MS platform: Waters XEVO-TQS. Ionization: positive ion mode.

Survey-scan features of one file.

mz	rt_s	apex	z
167.371	532	4.4e6	-
424.143	532	3.6e6	-
143.164	533	4.9e6	-
111.079	533	4.9e6	-
160.967	533	4.6e6	-
208.867	533	4.4e6	-
160.903	533	4.3e6	-
166.282	533	4.2e6	-
227.566	533	4.1e6	-
283.276	533	4.1e6	-
223.212	533	4.1e6	-
222.827	533	3.9e6	-
165.834	533	3.8e6	-
327.458	534	5.2e6	-
209.252	534	4.6e6	-
294.994	534	4.2e6	-
223.084	534	4.1e6	-
110.759	535	4.9e6	-
166.602	535	3.9e6	-
182.548	535	3.8e6	-
219.177	535	3.2e6	-
111.207	536	5.3e6	-
327.522	536	5.3e6	-
176.656	536	4.7e6	-
209.188	536	4.3e6	-
326.626	536	3.9e6	-
159.046	537	5.4e6	-
165.962	537	5.0e6	-
121.390	537	4.7e6	-
116.074	537	4.2e6	-
209.060	537	4.2e6	-
183.893	537	4.0e6	-
424.271	537	3.9e6	-
181.651	537	3.8e6	-
98.847	537	3.8e6	-
130.163	538	4.8e6	-
610.968	538	4.6e6	-
161.223	538	4.2e6	-
188.952	538	3.8e6	-
280.843	538	3.6e6	-
295.122	538	3.3e6	-
115.946	539	5.1e6	-
160.839	539	4.6e6	-
121.774	539	4.1e6	-
149.312	539	3.7e6	-
181.716	540	5.1e6	-
122.030	540	4.1e6	-
166.026	540	3.9e6	-
134.006	540	3.8e6	-
116.202	540	3.7e6	-
134.134	540	3.7e6	-
177.361	541	5.2e6	-
279.498	541	4.8e6	-
281.227	541	4.7e6	-
208.932	541	4.2e6	-
182.420	541	4.1e6	-
328.547	541	3.7e6	-
184.341	542	4.8e6	-
122.158	542	4.0e6	-
611.224	542	3.8e6	-
424.335	542	3.5e6	-
328.675	543	5.7e6	-
607.062	543	4.9e6	-
134.070	543	4.6e6	-
183.829	543	4.2e6	-
424.463	543	3.5e6	-
149.184	544	3.7e6	-
198.942	544	3.6e6	-
222.891	544	3.2e6	-
142.972	545	5.0e6	-
424.207	545	4.6e6	-
328.611	545	4.6e6	-
294.930	545	4.1e6	-
189.080	545	3.5e6	-
239.221	545	3.5e6	-
606.934	546	4.9e6	-
645.924	546	4.6e6	-
646.500	546	4.5e6	-
281.035	546	4.4e6	-
611.032	546	3.6e6	-
294.802	546	3.5e6	-
644.899	547	5.3e6	-
165.514	547	4.5e6	-
158.085	547	3.6e6	-
297.107	547	3.4e6	-
281.291	548	5.2e6	-
239.093	548	4.8e6	-
143.228	548	3.5e6	-
606.998	549	5.3e6	-
281.355	549	4.9e6	-
156.420	549	4.4e6	-
157.893	549	4.3e6	-
158.597	549	4.0e6	-
295.314	549	4.0e6	-
166.154	549	3.9e6	-
646.308	549	3.8e6	-
295.186	549	3.4e6	-
280.971	550	5.2e6	-
55.681	550	5.1e6	-
282.956	550	3.9e6	-
143.164	550	3.4e6	-
133.814	550	3.1e6	-
607.126	551	4.7e6	-
345.643	551	4.7e6	-
610.903	551	4.4e6	-
177.425	552	5.1e6	-
281.419	552	4.8e6	-
142.780	552	4.8e6	-
281.099	552	4.6e6	-
142.908	552	3.9e6	-
148.607	552	3.6e6	-
149.312	553	4.1e6	-
182.420	554	4.9e6	-
280.779	554	4.8e6	-
121.966	554	3.5e6	-
160.647	554	3.3e6	-
278.602	555	5.5e6	-
279.498	555	5.4e6	-
157.381	555	3.7e6	-
163.016	555	3.2e6	-
59.459	556	5.2e6	-
645.732	556	3.5e6	-
238.836	556	3.2e6	-
424.207	557	3.9e6	-
160.711	557	3.8e6	-
134.134	557	3.5e6	-
182.548	557	3.2e6	-
239.157	558	4.5e6	-
163.272	558	3.8e6	-
281.355	558	3.8e6	-
133.814	558	3.5e6	-
184.277	559	4.4e6	-
188.888	559	4.3e6	-
149.248	559	4.3e6	-
120.557	559	4.1e6	-
238.964	559	3.9e6	-
160.775	559	3.9e6	-
189.272	559	3.8e6	-
219.049	559	3.2e6	-
158.021	560	5.0e6	-
161.095	560	4.4e6	-
233.137	560	3.8e6	-
295.122	560	3.6e6	-
98.847	560	3.4e6	-
225.837	560	3.4e6	-
177.297	561	4.3e6	-
328.803	561	4.2e6	-
219.177	561	3.9e6	-
143.228	561	3.9e6	-
160.903	561	3.8e6	-
281.163	562	4.8e6	-
158.213	562	4.0e6	-
145.341	562	3.6e6	-
181.651	563	4.5e6	-
199.966	563	3.7e6	-
200.030	563	3.4e6	-
424.271	563	3.3e6	-
98.142	563	3.2e6	-
121.710	563	3.1e6	-
74.190	563	2.7e6	-
164.105	564	3.2e6	-
189.400	564	3.2e6	-
239.157	565	3.8e6	-
97.886	565	3.5e6	-
116.266	565	3.1e6	-
142.844	566	4.4e6	-
189.016	566	4.0e6	-
122.222	566	3.9e6	-
239.285	566	3.9e6	-
123.951	566	3.6e6	-
133.942	566	3.5e6	-
281.483	567	4.7e6	-
165.642	567	4.1e6	-
166.346	567	3.7e6	-
239.093	567	3.6e6	-
121.902	568	4.4e6	-
239.028	568	3.7e6	-
218.985	568	3.5e6	-
239.221	568	3.5e6	-
218.921	569	5.0e6	-
177.425	569	4.1e6	-
115.818	569	4.0e6	-
124.015	569	3.4e6	-
133.878	570	4.0e6	-
161.159	571	4.6e6	-
161.351	571	3.7e6	-
253.821	571	3.2e6	-
218.537	572	4.1e6	-
297.171	572	3.1e6	-
199.326	573	3.7e6	-
143.164	573	3.0e6	-
140.602	573	2.9e6	-
56.321	573	2.8e6	-
253.885	574	4.3e6	-
254.333	574	3.6e6	-
183.060	574	3.3e6	-
219.305	574	3.1e6	-
275.336	574	2.8e6	-
254.205	575	5.0e6	-
219.241	575	4.1e6	-
